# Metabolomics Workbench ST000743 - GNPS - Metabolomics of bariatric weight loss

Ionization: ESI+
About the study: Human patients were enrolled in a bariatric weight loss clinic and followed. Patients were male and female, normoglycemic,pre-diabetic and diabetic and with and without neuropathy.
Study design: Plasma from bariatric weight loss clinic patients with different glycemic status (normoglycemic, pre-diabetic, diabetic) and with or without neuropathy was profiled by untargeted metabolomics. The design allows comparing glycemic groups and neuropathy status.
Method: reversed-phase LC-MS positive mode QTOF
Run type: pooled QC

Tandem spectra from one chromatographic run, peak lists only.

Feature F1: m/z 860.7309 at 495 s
802.6760	999
860.7233	521
184.0738	148
719.6428	87
801.5472	77
719.6131	51
698.6546	44
757.5764	35
698.6781	30
561.4143	30
842.6804	27
603.5177	21
603.5618	21
757.6050	20

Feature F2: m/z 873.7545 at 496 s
815.7028	999
873.7538	242
184.0727	144

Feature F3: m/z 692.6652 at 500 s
692.6688	999
414.2693	159
413.2673	107
59.0624	74
301.1435	55
616.6014	37
302.1458	34
674.6443	18
280.2627	9
262.2633	7

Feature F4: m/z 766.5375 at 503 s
493.3885	999
467.3731	720
577.5177	683
308.2934	141
361.2718	88
581.5419	64
184.0736	58
749.5074	50
707.5157	48
387.2906	40
282.2810	37
605.5400	33
155.1048	26
102.1271	24
310.3062	20

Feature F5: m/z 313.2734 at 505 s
149.0233	999
91.0535	565
205.0843	330
313.2742	326
239.0671	99
85.0305	24
127.0901	22

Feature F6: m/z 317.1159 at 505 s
317.1118	999
256.9635	196

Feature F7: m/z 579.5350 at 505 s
579.5366	999
301.1402	693

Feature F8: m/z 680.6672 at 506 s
680.6655	999
663.4542	538
607.3912	156
59.0626	150
551.3269	110
495.2656	85
381.3014	66
383.3158	58
604.5986	45
575.4994	29
519.4435	27
463.3777	27
547.4702	21
407.3185	19
622.6213	19
439.2020	18
409.3316	17
435.3495	15
603.5378	15
678.4957	11

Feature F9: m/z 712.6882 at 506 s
677.5667	999
712.6795	298
605.5538	158
339.2889	139
413.3259	79
267.2671	43
695.5889	40
411.3144	35
369.3562	34
654.6465	27
265.2540	22

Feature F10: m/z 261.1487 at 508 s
201.0609	999
98.9739	920
139.9969	729
160.0353	446
142.0879	315
98.9838	263
141.0040	209
226.1402	199

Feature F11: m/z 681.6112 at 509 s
664.4579	999
576.5092	242
608.3926	239
59.0619	172
408.3202	162
552.3328	130
496.2702	130
383.3161	121
384.3186	113
407.3147	112
551.3233	46
495.2665	45
605.6104	42
440.2067	31
382.3021	27
575.5117	25
381.2948	21
604.5179	20

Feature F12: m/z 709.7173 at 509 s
709.7141	999
88.1125	185
604.6100	132
622.6240	37
264.2739	22
586.5916	18
622.5848	17
59.0621	15
649.4334	14
236.2397	12
664.4503	9
252.2672	6
632.6177	5

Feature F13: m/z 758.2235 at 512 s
758.2251	999
184.0730	130
281.0513	125
503.1094	115
341.0182	61
429.0873	59
355.0729	31
415.0376	31
221.0848	25
147.0658	14
326.9659	10
207.0308	9
295.1000	7
299.0643	6
741.2021	5

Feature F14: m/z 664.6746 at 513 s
664.6744	999
608.3932	192
646.6451	162
552.3297	156
496.2683	147
59.0622	77
495.2631	46
629.5374	41
440.2119	35
551.3260	32
279.2906	32
439.2018	23
278.2848	21
607.3748	18
383.1379	14
629.5641	14
647.5449	14
280.2916	12
628.6266	12
370.3498	11
439.2223	11
495.2892	11
606.6312	10
647.6362	9
370.3639	9
377.2576	9
647.5289	9
384.1370	8

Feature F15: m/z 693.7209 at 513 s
693.7191	999
88.1130	224
415.2738	138
414.2739	122
413.2684	112
658.5878	110
630.6195	107
606.6174	71
648.6347	60
262.2543	58
396.3548	45
606.6428	42
340.3083	31
339.2927	31
676.5956	31
301.1527	28
338.2866	26
676.6378	25
303.1521	23
579.5268	23
302.1487	23
579.5442	22
630.6553	21
302.1412	21
337.2834	20
675.6514	20
266.2831	19
394.3448	15

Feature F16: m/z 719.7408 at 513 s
719.7370	999
88.1135	310
632.6326	184
607.4838	88
575.4401	88
589.4453	75
370.3459	72
593.4496	71
563.4433	64
282.2771	33
659.6163	31
340.2831	27
701.5618	24
632.6600	23
629.4644	22
184.0688	22
589.4732	22
283.2694	20
339.2841	19
195.0975	17
335.2242	16
607.4453	15
575.4706	14
71.0627	14

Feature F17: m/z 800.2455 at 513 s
800.2536	999
393.2929	115
184.0765	88
59.0612	73
517.4274	66
185.0743	53
184.0639	46
522.4496	44
184.0873	26

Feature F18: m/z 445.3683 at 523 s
445.3704	999
428.3792	202
307.3053	176
185.1189	150
427.3519	142
139.0767	131
165.0920	105
186.1186	89
289.2899	60
428.3547	55
235.1351	36
399.3678	35
137.0580	35
193.1232	33
316.2508	32
289.2799	30
403.3760	24
177.1555	24
161.1422	23
55.0551	22
81.0743	21
315.2540	21
137.1274	21
123.1158	20
69.0728	20
99.0398	18
59.0614	18
203.1232	17

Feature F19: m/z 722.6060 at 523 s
369.3506	999
722.6089	303
705.4984	281
59.0629	52
687.5829	49
319.2267	44
337.2413	42
607.5671	29
705.6125	27
579.3480	27
705.5742	25
687.5540	25
371.3609	24
453.2222	23
287.2692	23
161.1328	22
370.3613	21
147.1196	21
452.2332	20

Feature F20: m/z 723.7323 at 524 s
723.7278	999
663.4550	679
370.3549	623
369.3528	373
706.5097	234
88.1131	215
688.5771	192
59.0628	157
607.3895	153
551.3281	120
706.4805	114
495.2640	104
618.6132	95
706.5748	85
636.6290	53
618.6418	52
355.1920	40
319.2236	37
257.2267	34
147.1153	31
439.2108	29
320.2294	29
243.2089	27
189.1607	27
705.5118	25
664.4534	24
608.5795	23
260.2422	23

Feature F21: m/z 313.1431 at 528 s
149.0237	999
91.0551	794
313.1423	389
205.0862	367
296.1937	104
239.0672	99
295.2207	46
235.9967	41
184.1537	36
179.1811	36
296.2195	35
263.2420	33
65.0380	27
110.0672	21

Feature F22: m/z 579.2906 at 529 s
301.1416	999
579.2958	177

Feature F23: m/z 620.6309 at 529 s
620.6302	999
602.6282	199
266.2835	140
354.3691	48
284.2949	18
254.2893	15
603.5441	11
603.5840	11
603.6088	10
397.2165	7
602.5778	7
585.2809	7
414.2608	6

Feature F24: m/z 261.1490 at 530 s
98.9749	999
261.1501	755
99.9767	690
140.0040	658
158.9925	281
201.0575	252
141.0061	238
160.0417	225
244.1810	209
201.0689	189
142.0299	106
59.0639	68
91.0547	42

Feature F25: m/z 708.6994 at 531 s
708.6956	999
59.0628	187
411.3471	145
575.5062	99
435.3466	89
632.6298	80
409.3302	77
463.3777	45
547.4723	39
491.4092	38
519.4400	34
603.5385	24
437.3640	22
650.6470	17
706.4454	15
264.2654	14
521.4569	13
263.2357	8
691.5936	8
465.3845	7
493.4277	6

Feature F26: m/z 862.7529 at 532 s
827.7135	999
862.7434	813
549.4901	159
599.5035	156
545.4550	94
573.4882	88
571.4677	65
845.7263	65
809.6979	61
261.2229	57
547.4777	57
802.4780	37
804.5574	27
672.6343	27
761.5886	22
575.5073	22

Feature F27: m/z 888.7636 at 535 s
853.7297	999
888.7594	717
597.4897	122
575.5061	109
573.4909	65
599.5007	65
870.7575	40
261.2194	35
835.7171	33
571.4787	30
871.7358	22

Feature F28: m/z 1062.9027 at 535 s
672.6281	999
1062.9037	535
413.2691	123
1045.8622	21

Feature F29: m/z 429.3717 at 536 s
429.3735	999
165.0919	219
163.1168	45
205.1226	38
383.3391	36
191.1068	35
175.1117	29
289.2173	27
177.0926	26
261.1763	23
149.0969	20
201.1304	19
219.1368	18
163.1062	18
173.1283	17
369.3383	17
88.1154	16
401.3441	16
233.1573	15
71.0822	11
179.1008	11
97.0967	10
368.9465	10
81.0744	8
207.1385	8
189.1239	7

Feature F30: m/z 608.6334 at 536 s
608.6343	999
590.6298	222
268.3004	208
340.3571	74
591.6076	48
286.3181	23
591.5495	19
286.3051	12
240.2724	11
606.7079	7
591.5794	7
590.5786	7
313.1365	6
552.3404	5
496.2763	5
